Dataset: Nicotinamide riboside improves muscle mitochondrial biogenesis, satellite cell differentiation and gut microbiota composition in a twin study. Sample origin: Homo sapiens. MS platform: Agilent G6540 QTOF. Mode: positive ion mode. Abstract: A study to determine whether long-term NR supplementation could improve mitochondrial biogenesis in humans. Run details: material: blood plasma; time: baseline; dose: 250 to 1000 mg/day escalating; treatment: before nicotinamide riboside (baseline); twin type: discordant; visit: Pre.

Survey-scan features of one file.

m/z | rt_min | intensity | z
445.291 | 3.32 | 1.0e3 | -
1006.511 | 3.32 | 8.5e2 | -
1426.317 | 3.32 | 8.2e2 | 1
714.649 | 3.32 | 7.4e2 | -
1594.240 | 3.32 | 6.4e2 | -
372.258 | 3.32 | 6.3e2 | -
1004.511 | 3.32 | 5.5e2 | -
679.438 | 3.32 | 4.6e2 | -
1468.298 | 3.33 | 1.6e3 | -
1050.490 | 3.33 | 1.3e3 | -
429.296 | 3.33 | 1.2e3 | -
401.266 | 3.33 | 1.1e3 | 1
1466.295 | 3.33 | 9.0e2 | 1
294.842 | 3.33 | 5.9e2 | -
53.620 | 3.33 | 3.7e2 | -
460.767 | 3.34 | 2.1e3 | -
1173.436 | 3.34 | 8.9e2 | -
561.373 | 3.34 | 8.3e2 | -
1257.394 | 3.34 | 6.2e2 | -
462.766 | 3.34 | 5.7e2 | -
294.845 | 3.34 | 5.5e2 | -
1509.284 | 3.34 | 5.0e2 | 1
1425.318 | 3.34 | 4.9e2 | -
1552.763 | 3.34 | 4.7e2 | 2
1172.441 | 3.34 | 4.7e2 | -
518.349 | 3.34 | 4.5e2 | -
1052.491 | 3.34 | 4.4e2 | -
1220.413 | 3.34 | 4.4e2 | -
474.325 | 3.34 | 4.4e2 | -
1303.371 | 3.34 | 4.3e2 | -
374.807 | 3.35 | 2.2e3 | -
547.359 | 3.35 | 1.5e3 | 1
233.078 | 3.35 | 9.9e2 | -
533.342 | 3.35 | 9.7e2 | 1
1217.416 | 3.35 | 8.3e2 | -
1550.258 | 3.35 | 7.6e2 | -
460.310 | 3.35 | 6.4e2 | -
881.576 | 3.35 | 5.9e2 | -
1595.242 | 3.35 | 5.1e2 | 1
1512.277 | 3.35 | 4.0e2 | -
1384.839 | 3.35 | 3.8e2 | 2
1384.335 | 3.36 | 2.1e3 | -
503.333 | 3.36 | 1.8e3 | 1
1298.377 | 3.36 | 1.5e3 | 1
1386.336 | 3.36 | 1.1e3 | 1
591.385 | 3.36 | 1.0e3 | -
921.551 | 3.36 | 9.4e2 | 1
1469.297 | 3.36 | 9.1e2 | -
1049.494 | 3.36 | 8.5e2 | -
577.369 | 3.36 | 7.4e2 | -
1341.356 | 3.36 | 6.7e2 | 1
416.284 | 3.36 | 6.1e2 | -
126.921 | 3.36 | 6.1e2 | -
53.472 | 3.36 | 3.9e2 | -
371.255 | 3.37 | 1.6e3 | -
489.317 | 3.37 | 1.3e3 | -
517.348 | 3.37 | 9.3e2 | -
473.321 | 3.37 | 9.3e2 | -
635.411 | 3.37 | 7.0e2 | -
357.238 | 3.37 | 6.1e2 | -
605.399 | 3.37 | 5.5e2 | -
1088.475 | 3.37 | 4.7e2 | -
1304.373 | 3.37 | 3.9e2 | -
196.073 | 3.38 | 1.2e3 | -
243.287 | 3.39 | 6.8e2 | -
277.105 | 3.39 | 3.8e2 | -
189.052 | 3.40 | 8.7e2 | -
227.155 | 3.40 | 5.2e2 | -
322.283 | 3.40 | 5.1e2 | -
195.185 | 3.40 | 4.8e2 | -
158.118 | 3.41 | 2.0e3 | -
198.128 | 3.41 | 1.4e3 | -
288.292 | 3.41 | 9.0e2 | -
968.212 | 3.41 | 7.7e2 | -
920.359 | 3.41 | 7.3e2 | -
962.221 | 3.41 | 6.0e2 | -
239.148 | 3.41 | 5.4e2 | -
928.352 | 3.41 | 5.2e2 | -
363.312 | 3.41 | 4.2e2 | -
860.208 | 3.41 | 4.1e2 | -
513.419 | 3.41 | 4.0e2 | -
376.297 | 3.42 | 2.2e3 | -
819.710 | 3.42 | 1.6e3 | -
380.337 | 3.42 | 1.5e3 | -
1004.078 | 3.42 | 1.5e3 | -
861.570 | 3.42 | 1.4e3 | -
1012.069 | 3.42 | 1.3e3 | -
903.426 | 3.42 | 1.1e3 | -
817.714 | 3.42 | 1.1e3 | -
350.325 | 3.42 | 1.1e3 | -
943.289 | 3.42 | 9.8e2 | -
983.151 | 3.42 | 9.4e2 | -
966.214 | 3.42 | 9.0e2 | -
782.279 | 3.42 | 8.8e2 | -
945.288 | 3.42 | 8.7e2 | -
985.149 | 3.42 | 8.5e2 | -
924.354 | 3.42 | 8.3e2 | -
964.219 | 3.42 | 8.1e2 | -
166.086 | 3.42 | 7.9e2 | -
989.141 | 3.42 | 7.5e2 | -
947.283 | 3.42 | 6.6e2 | -
800.778 | 3.42 | 6.4e2 | -
926.353 | 3.42 | 6.3e2 | -
203.066 | 3.42 | 6.3e2 | -
1233.866 | 3.42 | 5.4e2 | -
129.102 | 3.42 | 5.3e2 | -
834.645 | 3.42 | 5.3e2 | -
941.289 | 3.42 | 5.1e2 | -
227.172 | 3.42 | 4.9e2 | -
181.132 | 3.42 | 4.6e2 | -
158.153 | 3.42 | 4.3e2 | -
865.564 | 3.42 | 4.2e2 | -
1219.409 | 3.42 | 4.1e2 | -
188.826 | 3.43 | 2.2e3 | -
1006.075 | 3.43 | 2.1e3 | -
1010.074 | 3.43 | 1.7e3 | -
484.556 | 3.43 | 1.5e3 | -
562.482 | 3.43 | 1.3e3 | -
987.146 | 3.43 | 9.6e2 | -
708.349 | 3.43 | 9.6e2 | -
784.281 | 3.43 | 9.3e2 | -
636.415 | 3.43 | 8.7e2 | -
712.343 | 3.43 | 8.5e2 | -
190.823 | 3.43 | 8.1e2 | -
55.990 | 3.43 | 7.9e2 | -
408.625 | 3.43 | 7.5e2 | -
414.618 | 3.43 | 7.4e2 | -
632.421 | 3.43 | 7.4e2 | -
786.277 | 3.43 | 7.4e2 | -
482.558 | 3.43 | 6.4e2 | -
638.416 | 3.43 | 5.8e2 | -
970.207 | 3.43 | 4.8e2 | -
858.207 | 3.43 | 4.6e2 | -
856.214 | 3.43 | 4.2e2 | -
486.552 | 3.44 | 1.5e3 | -
264.756 | 3.44 | 1.5e3 | -
560.485 | 3.44 | 1.4e3 | -
634.417 | 3.44 | 1.4e3 | -
558.487 | 3.44 | 1.2e3 | -
710.347 | 3.44 | 1.1e3 | -
923.011 | 3.44 | 6.9e2 | -
564.478 | 3.44 | 6.9e2 | -
91.967 | 3.44 | 6.8e2 | -
490.547 | 3.44 | 5.6e2 | -
706.353 | 3.44 | 5.0e2 | -
282.279 | 3.44 | 4.1e2 | -
338.688 | 3.45 | 2.1e3 | -
410.622 | 3.45 | 1.5e3 | -
412.620 | 3.45 | 1.2e3 | -
228.194 | 3.45 | 9.5e2 | -
488.553 | 3.45 | 7.7e2 | -
340.354 | 3.46 | 1.1e3 | 3
191.058 | 3.46 | 5.2e2 | -
183.065 | 3.49 | 4.7e2 | -
71.037 | 3.50 | 8.9e2 | -
227.031 | 3.51 | 3.8e2 | -
101.060 | 3.52 | 5.3e2 | -
145.097 | 3.53 | 7.9e2 | -
620.442 | 3.53 | 4.4e2 | -
336.324 | 3.54 | 1.5e3 | -
276.196 | 3.54 | 1.2e3 | -
189.058 | 3.54 | 9.1e2 | -
184.047 | 3.54 | 8.3e2 | -
547.398 | 3.54 | 8.1e2 | -
546.507 | 3.54 | 6.0e2 | -
522.352 | 3.54 | 4.7e2 | -
770.305 | 3.54 | 4.7e2 | -
219.068 | 3.54 | 4.4e2 | -
376.297 | 3.55 | 1.4e3 | -
146.081 | 3.55 | 1.0e3 | -
366.373 | 3.55 | 9.5e2 | -
225.035 | 3.55 | 9.1e2 | -
391.284 | 3.55 | 6.8e2 | -
615.488 | 3.55 | 6.7e2 | -
435.178 | 3.55 | 6.1e2 | -
1010.068 | 3.55 | 5.9e2 | -
694.373 | 3.55 | 5.9e2 | -
548.505 | 3.55 | 5.4e2 | -
1002.076 | 3.55 | 5.2e2 | -
992.105 | 3.55 | 4.8e2 | -
760.585 | 3.55 | 4.7e2 | -
490.545 | 3.55 | 4.5e2 | -
258.101 | 3.55 | 4.3e2 | -
340.354 | 3.56 | 1.7e3 | 1
318.719 | 3.56 | 1.1e3 | -
269.976 | 3.56 | 1.0e3 | -
243.134 | 3.56 | 8.6e2 | -
308.118 | 3.56 | 8.3e2 | -
271.972 | 3.56 | 7.8e2 | -
618.443 | 3.56 | 6.5e2 | -
1012.064 | 3.56 | 6.2e2 | -
213.141 | 3.56 | 5.6e2 | -
988.105 | 3.56 | 5.2e2 | -
1004.079 | 3.56 | 5.0e2 | -
217.004 | 3.56 | 4.8e2 | -
213.197 | 3.56 | 4.6e2 | -
996.091 | 3.56 | 4.5e2 | -
116.891 | 3.57 | 1.7e3 | -
285.006 | 3.57 | 1.5e3 | -
283.008 | 3.57 | 1.4e3 | -
408.178 | 3.57 | 8.3e2 | -
364.143 | 3.57 | 7.4e2 | -
594.160 | 3.57 | 7.0e2 | -
229.196 | 3.57 | 6.8e2 | -
266.105 | 3.57 | 6.8e2 | -
239.150 | 3.57 | 6.6e2 | -
544.508 | 3.57 | 5.9e2 | -
266.751 | 3.57 | 5.8e2 | -
275.735 | 3.57 | 5.3e2 | -
990.103 | 3.57 | 4.6e2 | -
884.491 | 3.57 | 4.6e2 | -
334.309 | 3.57 | 4.3e2 | -
358.093 | 3.57 | 4.2e2 | -
308.114 | 3.57 | 4.0e2 | -
484.409 | 3.57 | 4.0e2 | -
688.526 | 3.57 | 3.8e2 | -
312.155 | 3.58 | 1.3e3 | -
496.340 | 3.58 | 1.1e3 | 1
468.580 | 3.58 | 1.1e3 | -
470.580 | 3.58 | 9.4e2 | -
320.963 | 3.58 | 8.5e2 | -
322.714 | 3.58 | 7.3e2 | -
414.618 | 3.58 | 6.7e2 | -
322.962 | 3.58 | 6.5e2 | -
195.148 | 3.58 | 6.2e2 | -
1006.076 | 3.58 | 6.1e2 | -
544.514 | 3.58 | 5.5e2 | -
260.072 | 3.58 | 5.5e2 | -
504.206 | 3.58 | 4.8e2 | -
150.112 | 3.58 | 4.5e2 | -
565.564 | 3.58 | 4.5e2 | -
760.580 | 3.58 | 4.2e2 | -
548.408 | 3.58 | 4.1e2 | -
275.094 | 3.58 | 4.1e2 | -
81.988 | 3.58 | 4.0e2 | -
520.337 | 3.59 | 6.5e2 | -
819.708 | 3.59 | 5.4e2 | -
242.223 | 3.59 | 5.3e2 | -
815.717 | 3.59 | 5.2e2 | -
542.514 | 3.59 | 4.9e2 | -
798.780 | 3.59 | 4.3e2 | -
346.130 | 3.59 | 4.2e2 | -
842.633 | 3.59 | 3.7e2 | -
114.065 | 3.60 | 8.8e2 | -
394.648 | 3.60 | 8.6e2 | -
644.493 | 3.60 | 5.5e2 | -
290.105 | 3.60 | 5.0e2 | -
440.380 | 3.60 | 4.6e2 | -
472.573 | 3.61 | 7.8e2 | -
758.566 | 3.61 | 7.3e2 | 1
302.122 | 3.61 | 6.7e2 | -
707.494 | 3.61 | 6.1e2 | -
615.089 | 3.61 | 5.5e2 | -
222.112 | 3.61 | 5.3e2 | -
525.135 | 3.61 | 5.2e2 | -
369.382 | 3.61 | 4.6e2 | -
972.126 | 3.61 | 4.6e2 | -
171.149 | 3.61 | 4.5e2 | -
324.711 | 3.61 | 4.2e2 | -
337.143 | 3.62 | 2.1e3 | 1
244.191 | 3.62 | 1.5e3 | -
248.781 | 3.62 | 7.2e2 | -
305.045 | 3.62 | 7.0e2 | -
172.851 | 3.62 | 5.4e2 | -
385.348 | 3.62 | 4.9e2 | -
821.705 | 3.62 | 4.9e2 | -
285.296 | 3.62 | 4.8e2 | -
211.142 | 3.62 | 4.3e2 | -
223.217 | 3.62 | 4.1e2 | -
122.081 | 3.63 | 1.4e3 | -
675.677 | 3.63 | 7.7e2 | -
226.179 | 3.63 | 6.7e2 | -
170.854 | 3.63 | 5.4e2 | -
435.322 | 3.63 | 4.5e2 | -
346.134 | 3.63 | 4.3e2 | -
524.373 | 3.63 | 4.2e2 | -
452.606 | 3.63 | 4.1e2 | -
976.126 | 3.63 | 4.0e2 | -
323.051 | 3.64 | 8.2e2 | -
114.055 | 3.64 | 6.2e2 | -
402.096 | 3.64 | 4.7e2 | -
354.346 | 3.64 | 3.9e2 | -
320.718 | 3.65 | 9.4e2 | -
244.787 | 3.65 | 6.3e2 | -
585.474 | 3.65 | 5.4e2 | -
234.221 | 3.65 | 4.3e2 | -
602.469 | 3.65 | 3.9e2 | -
380.338 | 3.66 | 2.0e3 | -
540.447 | 3.66 | 1.6e3 | -
246.784 | 3.66 | 8.6e2 | -
272.234 | 3.66 | 7.8e2 | -
193.142 | 3.66 | 6.2e2 | -
459.305 | 3.66 | 5.5e2 | -
304.062 | 3.66 | 5.5e2 | -
300.201 | 3.66 | 4.6e2 | -
199.063 | 3.66 | 4.4e2 | -
229.198 | 3.66 | 4.4e2 | -
196.023 | 3.67 | 1.2e3 | -
375.099 | 3.67 | 8.3e2 | -
565.570 | 3.67 | 5.5e2 | -
454.373 | 3.67 | 5.3e2 | -
377.326 | 3.68 | 1.2e3 | -
227.155 | 3.68 | 7.7e2 | -
277.051 | 3.68 | 5.4e2 | -
257.224 | 3.68 | 4.9e2 | -
601.470 | 3.68 | 4.9e2 | -
473.136 | 3.68 | 4.5e2 | -
708.503 | 3.68 | 4.4e2 | -
395.356 | 3.69 | 1.4e3 | -
409.372 | 3.69 | 6.9e2 | -
103.050 | 3.69 | 4.8e2 | -
122.054 | 3.70 | 7.9e2 | -
320.715 | 3.70 | 6.9e2 | -
262.250 | 3.70 | 5.0e2 | -
483.409 | 3.71 | 1.3e3 | -
541.449 | 3.71 | 5.7e2 | -
796.783 | 3.71 | 5.2e2 | -
538.540 | 3.71 | 4.7e2 | -
288.230 | 3.71 | 4.4e2 | -
282.146 | 3.71 | 4.3e2 | -
81.987 | 3.71 | 4.2e2 | -
672.530 | 3.71 | 4.1e2 | -
131.118 | 3.72 | 1.7e3 | -
358.092 | 3.72 | 4.9e2 | -
435.324 | 3.72 | 4.2e2 | -
659.514 | 3.72 | 4.1e2 | -
243.288 | 3.74 | 1.1e3 | -
322.285 | 3.74 | 8.7e2 | -
707.489 | 3.74 | 8.2e2 | -
402.100 | 3.74 | 5.0e2 | -
123.055 | 3.74 | 4.0e2 | -
109.076 | 3.75 | 6.4e2 | -
702.535 | 3.75 | 5.7e2 | -
542.429 | 3.75 | 4.9e2 | -
185.127 | 3.75 | 4.1e2 | -
336.314 | 3.76 | 1.0e3 | -
708.494 | 3.76 | 6.6e2 | -
156.113 | 3.76 | 6.1e2 | -
283.175 | 3.76 | 5.1e2 | -
181.169 | 3.76 | 4.4e2 | -
821.715 | 3.76 | 4.0e2 | -
288.290 | 3.77 | 2.2e3 | -
311.315 | 3.77 | 1.4e3 | -
600.468 | 3.77 | 1.1e3 | -
224.128 | 3.77 | 5.2e2 | -
164.074 | 3.78 | 1.6e3 | -
158.154 | 3.78 | 7.8e2 | -
203.063 | 3.78 | 7.7e2 | -
282.279 | 3.78 | 5.3e2 | -
174.127 | 3.78 | 4.5e2 | -
496.420 | 3.79 | 2.2e3 | -
453.397 | 3.79 | 9.4e2 | -
286.130 | 3.79 | 8.6e2 | -
122.096 | 3.79 | 8.4e2 | -
571.461 | 3.79 | 8.2e2 | -
114.056 | 3.79 | 6.6e2 | -
202.918 | 3.79 | 5.1e2 | -
378.325 | 3.80 | 7.1e2 | -
234.222 | 3.80 | 6.9e2 | -
512.415 | 3.81 | 1.9e3 | -
527.434 | 3.81 | 1.2e3 | -
119.089 | 3.81 | 6.3e2 | -
172.097 | 3.81 | 5.9e2 | -
347.314 | 3.81 | 5.0e2 | -
213.142 | 3.81 | 5.0e2 | -
300.203 | 3.81 | 4.9e2 | -
251.185 | 3.81 | 4.7e2 | -
356.079 | 3.81 | 4.2e2 | -
364.307 | 3.81 | 4.0e2 | -
675.680 | 3.81 | 3.8e2 | -
226.159 | 3.82 | 1.3e3 | -
664.456 | 3.82 | 9.8e2 | -
469.393 | 3.82 | 7.7e2 | -
147.049 | 3.82 | 7.0e2 | -
672.524 | 3.82 | 5.8e2 | -
428.384 | 3.82 | 5.7e2 | -
541.452 | 3.82 | 4.9e2 | -
422.304 | 3.82 | 4.4e2 | -
114.091 | 3.82 | 4.4e2 | -
644.494 | 3.83 | 7.5e2 | -
262.252 | 3.83 | 5.6e2 | -
242.225 | 3.84 | 5.8e2 | -
422.346 | 3.84 | 4.4e2 | -
246.785 | 3.84 | 4.0e2 | -
227.156 | 3.85 | 9.9e2 | -
351.328 | 3.85 | 7.0e2 | -
142.097 | 3.85 | 4.3e2 | -
182.058 | 3.86 | 1.2e3 | -
285.299 | 3.86 | 9.4e2 | -
96.922 | 3.86 | 9.3e2 | -
498.401 | 3.86 | 4.5e2 | -
202.155 | 3.87 | 1.3e3 | -
203.067 | 3.87 | 5.8e2 | -
256.175 | 3.87 | 3.8e2 | -
464.191 | 3.88 | 1.4e3 | 1
425.367 | 3.88 | 1.1e3 | -
213.195 | 3.88 | 5.4e2 | -
222.113 | 3.88 | 4.4e2 | -
408.332 | 3.88 | 4.1e2 | -
210.160 | 3.88 | 4.1e2 | -
